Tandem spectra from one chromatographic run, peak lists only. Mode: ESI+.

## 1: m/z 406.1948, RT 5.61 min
232.957, int 74
241.942, int 109
268.265, int 101
368.883, int 125
370.879, int 59
376.382, int 68
388.180, int 459
388.900, int 76
389.179, int 65
406.194, int 999

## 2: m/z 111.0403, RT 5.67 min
79.016, int 379
79.971, int 119
88.024, int 238
91.026, int 999
92.989, int 334
96.010, int 267
97.029, int 765

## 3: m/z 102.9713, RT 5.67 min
84.959, int 450
85.966, int 225
88.023, int 341
97.029, int 363
102.973, int 999

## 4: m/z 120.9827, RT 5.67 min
84.961, int 999
85.966, int 90
102.971, int 803
120.982, int 370

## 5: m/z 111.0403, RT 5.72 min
77.013, int 118
79.010, int 246
82.024, int 326
88.025, int 979
90.946, int 128
91.030, int 81
97.029, int 999

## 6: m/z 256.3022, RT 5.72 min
87.044, int 61
123.114, int 66
157.078, int 56
214.102, int 63
224.109, int 63
234.955, int 61
236.949, int 81
239.150, int 81
240.925, int 84
256.301, int 999

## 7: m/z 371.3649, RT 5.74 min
257.859, int 34
282.277, int 33
294.369, int 30
296.293, int 982
297.296, int 182
346.188, int 31
354.898, int 39
359.251, int 35
369.263, int 52
371.362, int 999

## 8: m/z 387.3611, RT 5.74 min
254.882, int 52
296.294, int 999
297.297, int 217
351.000, int 41
352.871, int 84
360.866, int 45
377.870, int 42
378.004, int 49
379.013, int 44
387.359, int 771

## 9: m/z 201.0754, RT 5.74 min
159.005, int 63
190.211, int 29
192.931, int 48
201.076, int 999

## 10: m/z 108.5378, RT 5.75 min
79.018, int 999
88.025, int 849
95.114, int 336

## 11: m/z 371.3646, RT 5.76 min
296.294, int 836
297.298, int 148
311.189, int 28
317.870, int 26
323.122, int 25
371.363, int 999

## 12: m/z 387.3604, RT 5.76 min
137.144, int 34
296.295, int 999
296.352, int 53
297.301, int 120
305.310, int 34
314.856, int 34
327.249, int 34
352.144, int 36
378.043, int 42
387.355, int 389

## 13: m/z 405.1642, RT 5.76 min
222.973, int 95
240.985, int 98
241.930, int 124
277.007, int 152
278.007, int 78
295.015, int 154
368.876, int 95
369.134, int 205
387.149, int 170
405.159, int 999

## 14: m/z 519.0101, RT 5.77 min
103.078, int 827
255.124, int 546
347.693, int 647
394.769, int 651
395.979, int 612
415.810, int 515
453.192, int 695
507.491, int 823
508.026, int 718
517.306, int 999

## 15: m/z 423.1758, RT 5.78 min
222.973, int 44
240.983, int 50
277.001, int 63
351.130, int 106
352.147, int 46
369.145, int 98
387.148, int 147
405.160, int 835
406.166, int 150
423.173, int 999

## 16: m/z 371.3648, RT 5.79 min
239.237, int 35
245.170, int 34
251.117, int 33
296.295, int 712
297.298, int 177
311.205, int 38
317.851, int 32
332.886, int 33
337.083, int 33
371.364, int 999

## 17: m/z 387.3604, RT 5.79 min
241.143, int 113
261.173, int 115
287.189, int 285
296.293, int 999
305.203, int 117
367.148, int 429
368.148, int 134
378.013, int 104
385.156, int 597
387.360, int 843

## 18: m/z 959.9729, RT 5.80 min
240.139, int 72
671.150, int 71
745.327, int 85
762.660, int 71
772.120, int 79
779.971, int 73
815.863, int 69
865.319, int 102
946.439, int 74
959.968, int 999

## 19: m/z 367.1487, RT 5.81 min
191.093, int 187
241.147, int 256
243.164, int 353
261.170, int 209
269.185, int 260
287.188, int 986
305.201, int 495
321.124, int 178
349.130, int 187
367.145, int 999

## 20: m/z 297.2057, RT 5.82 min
212.924, int 786
241.076, int 701
246.067, int 383
270.917, int 861
279.215, int 691
281.117, int 818
286.180, int 638
288.938, int 977
295.184, int 999
295.234, int 616

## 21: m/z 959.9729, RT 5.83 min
233.112, int 826
322.887, int 781
687.166, int 817
697.594, int 899
792.970, int 908
806.099, int 826
832.659, int 980
917.314, int 944
956.613, int 763
958.021, int 999

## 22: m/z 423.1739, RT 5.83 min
222.975, int 102
351.131, int 82
356.998, int 85
382.343, int 84
387.149, int 141
405.158, int 999
406.176, int 122
407.152, int 106
421.342, int 162
423.173, int 544

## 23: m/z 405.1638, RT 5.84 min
312.809, int 122
350.172, int 126
351.130, int 263
367.143, int 217
370.146, int 167
370.878, int 116
385.100, int 119
385.146, int 116
387.158, int 125
405.162, int 999

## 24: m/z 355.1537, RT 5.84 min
152.149, int 432
282.276, int 999
303.113, int 382
308.902, int 599
313.265, int 387
320.834, int 432
331.185, int 320
335.272, int 378
353.108, int 486
353.203, int 450

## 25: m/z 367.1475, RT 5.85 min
175.936, int 192
259.162, int 239
261.175, int 727
277.150, int 215
282.855, int 178
287.190, int 801
305.204, int 460
329.858, int 176
349.143, int 313
367.148, int 999

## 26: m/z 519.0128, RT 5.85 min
161.113, int 356
300.044, int 300
342.822, int 312
350.084, int 314
385.909, int 334
498.491, int 999
507.505, int 801
516.288, int 331
516.517, int 732
517.333, int 470

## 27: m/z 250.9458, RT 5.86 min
105.070, int 326
168.139, int 284
186.923, int 234
202.952, int 326
210.955, int 475
214.922, int 508
221.925, int 241
231.142, int 244
234.952, int 999
249.195, int 241

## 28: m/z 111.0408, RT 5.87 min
79.021, int 999
88.024, int 635
97.030, int 812
97.040, int 654
97.988, int 523
99.014, int 859
100.031, int 486

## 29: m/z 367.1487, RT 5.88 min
211.961, int 708
261.182, int 534
287.196, int 666
288.194, int 645
309.147, int 523
321.124, int 518
323.219, int 465
328.187, int 534
336.883, int 592
367.147, int 999

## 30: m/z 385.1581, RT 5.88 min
130.049, int 782
133.064, int 913
225.232, int 580
290.897, int 555
314.838, int 616
328.235, int 611
364.882, int 605
367.143, int 903
378.682, int 626
385.158, int 999

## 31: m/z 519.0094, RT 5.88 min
188.103, int 192
336.350, int 201
350.974, int 196
359.204, int 181
427.333, int 215
460.313, int 252
478.868, int 181
498.496, int 324
507.500, int 999
517.330, int 973

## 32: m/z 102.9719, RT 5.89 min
83.014, int 156
84.960, int 999
88.025, int 464
100.035, int 137

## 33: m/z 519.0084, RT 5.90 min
250.911, int 264
319.933, int 391
369.776, int 266
395.476, int 368
462.822, int 313
498.491, int 509
498.534, int 273
507.498, int 999
507.976, int 332
517.096, int 311

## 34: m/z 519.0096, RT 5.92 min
287.801, int 262
459.489, int 297
466.788, int 302
480.502, int 346
498.478, int 721
507.504, int 934
515.575, int 351
516.514, int 278
517.338, int 999
517.373, int 327

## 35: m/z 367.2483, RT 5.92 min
211.960, int 219
212.958, int 174
247.158, int 184
271.919, int 159
303.836, int 165
307.201, int 333
342.254, int 151
365.136, int 376
365.277, int 205
367.244, int 999

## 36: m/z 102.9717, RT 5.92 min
84.960, int 999
84.976, int 265
88.024, int 233
97.029, int 429

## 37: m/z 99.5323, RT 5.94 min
79.019, int 356
83.991, int 194
88.026, int 999
96.010, int 224
97.031, int 821

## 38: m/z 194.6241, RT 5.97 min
170.961, int 531
174.980, int 190
176.984, int 999
177.982, int 400
192.980, int 313

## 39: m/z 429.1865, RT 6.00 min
223.141, int 93
241.145, int 120
243.164, int 169
261.173, int 132
331.221, int 122
380.028, int 113
393.163, int 102
411.170, int 999
412.175, int 298
429.182, int 333

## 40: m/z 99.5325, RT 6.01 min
79.016, int 402
88.023, int 999
90.967, int 93
97.029, int 469

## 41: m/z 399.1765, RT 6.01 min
241.146, int 80
243.163, int 97
261.173, int 76
283.195, int 124
301.204, int 166
319.214, int 119
363.152, int 69
381.161, int 652
382.165, int 129
399.174, int 999

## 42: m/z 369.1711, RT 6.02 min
136.945, int 75
142.939, int 332
329.032, int 75
332.855, int 77
345.043, int 75
351.140, int 75
351.382, int 84
352.185, int 79
367.241, int 111
369.167, int 999

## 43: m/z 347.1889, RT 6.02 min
243.864, int 67
260.183, int 100
262.928, int 102
267.231, int 999
268.242, int 81
287.159, int 84
293.898, int 81
331.304, int 72
335.055, int 77
338.902, int 74

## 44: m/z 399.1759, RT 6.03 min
223.137, int 51
225.151, int 92
243.163, int 86
261.175, int 69
301.205, int 259
319.217, int 144
363.144, int 89
381.162, int 682
382.163, int 124
399.175, int 999

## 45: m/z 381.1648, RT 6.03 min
243.164, int 109
259.162, int 133
264.914, int 116
301.204, int 470
302.210, int 162
303.233, int 106
317.207, int 108
319.219, int 286
363.153, int 111
381.163, int 999

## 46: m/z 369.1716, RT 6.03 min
142.941, int 272
161.027, int 77
162.030, int 75
292.880, int 92
318.100, int 98
341.208, int 70
353.176, int 70
357.896, int 99
367.271, int 75
369.170, int 999

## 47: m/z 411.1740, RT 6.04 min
225.150, int 443
243.164, int 496
261.168, int 177
331.214, int 725
332.215, int 257
333.218, int 321
382.868, int 244
388.140, int 204
393.165, int 239
411.173, int 999

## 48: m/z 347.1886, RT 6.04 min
176.999, int 88
221.029, int 83
267.227, int 999
267.294, int 89
273.036, int 125
293.173, int 86
297.890, int 79
327.082, int 106
329.200, int 126
336.887, int 91

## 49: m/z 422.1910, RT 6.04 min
287.202, int 292
299.204, int 197
301.201, int 453
319.222, int 300
362.201, int 176
381.160, int 765
382.166, int 192
399.177, int 999
400.176, int 374
422.186, int 287

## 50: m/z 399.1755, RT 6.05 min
241.146, int 62
243.163, int 174
261.175, int 150
283.262, int 106
301.204, int 357
319.216, int 149
363.149, int 75
381.162, int 677
382.161, int 121
399.170, int 999

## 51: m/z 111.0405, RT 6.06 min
81.520, int 94
87.014, int 221
88.022, int 61
90.527, int 449
99.532, int 999

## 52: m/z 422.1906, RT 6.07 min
224.893, int 255
261.170, int 377
301.204, int 352
319.220, int 543
341.261, int 770
381.168, int 359
399.182, int 999
400.187, int 285
401.355, int 283
415.181, int 268

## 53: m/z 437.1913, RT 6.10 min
261.176, int 67
305.203, int 72
331.217, int 67
365.145, int 49
375.243, int 98
383.156, int 69
401.168, int 74
419.174, int 323
420.182, int 50
437.188, int 999

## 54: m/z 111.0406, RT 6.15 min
79.017, int 113
88.022, int 999
97.028, int 421
98.028, int 418
100.031, int 232

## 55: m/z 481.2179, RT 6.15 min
241.144, int 86
243.161, int 74
261.172, int 57
313.194, int 65
331.213, int 95
346.034, int 49
375.240, int 146
401.257, int 87
419.269, int 197
481.216, int 999

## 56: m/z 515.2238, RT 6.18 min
272.962, int 191
275.115, int 327
293.128, int 406
323.083, int 255
385.090, int 212
403.091, int 213
497.207, int 981
498.215, int 331
499.208, int 161
515.217, int 999

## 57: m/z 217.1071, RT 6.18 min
189.046, int 89
193.936, int 150
209.085, int 122
217.106, int 999

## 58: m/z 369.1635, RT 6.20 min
88.075, int 162
154.932, int 257
190.952, int 402
277.854, int 191
280.929, int 182
283.263, int 243
307.216, int 223
335.190, int 145
367.297, int 143
369.164, int 999

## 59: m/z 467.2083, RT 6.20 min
153.089, int 44
198.965, int 208
242.956, int 81
243.964, int 48
311.090, int 125
355.077, int 129
385.294, int 653
386.293, int 129
465.314, int 64
467.208, int 999

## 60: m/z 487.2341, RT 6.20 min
248.899, int 76
253.913, int 69
256.892, int 56
271.923, int 79
302.917, int 56
310.917, int 61
376.069, int 56
407.337, int 124
445.227, int 151
487.232, int 999

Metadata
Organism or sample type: Homo sapiens
Mass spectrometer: maXis
Study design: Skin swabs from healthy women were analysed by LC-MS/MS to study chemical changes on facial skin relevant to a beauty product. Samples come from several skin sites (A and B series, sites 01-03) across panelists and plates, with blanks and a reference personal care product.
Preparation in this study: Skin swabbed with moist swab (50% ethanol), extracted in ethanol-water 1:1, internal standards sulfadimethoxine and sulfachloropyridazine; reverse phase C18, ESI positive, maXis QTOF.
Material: facial skin swab
Extract: ethanol-water 1:1
Clinical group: healthy
Method: C18 reverse phase, ESI positive, maXis
Dataset: Shiseido skin samples
Keywords: skin, beauty products
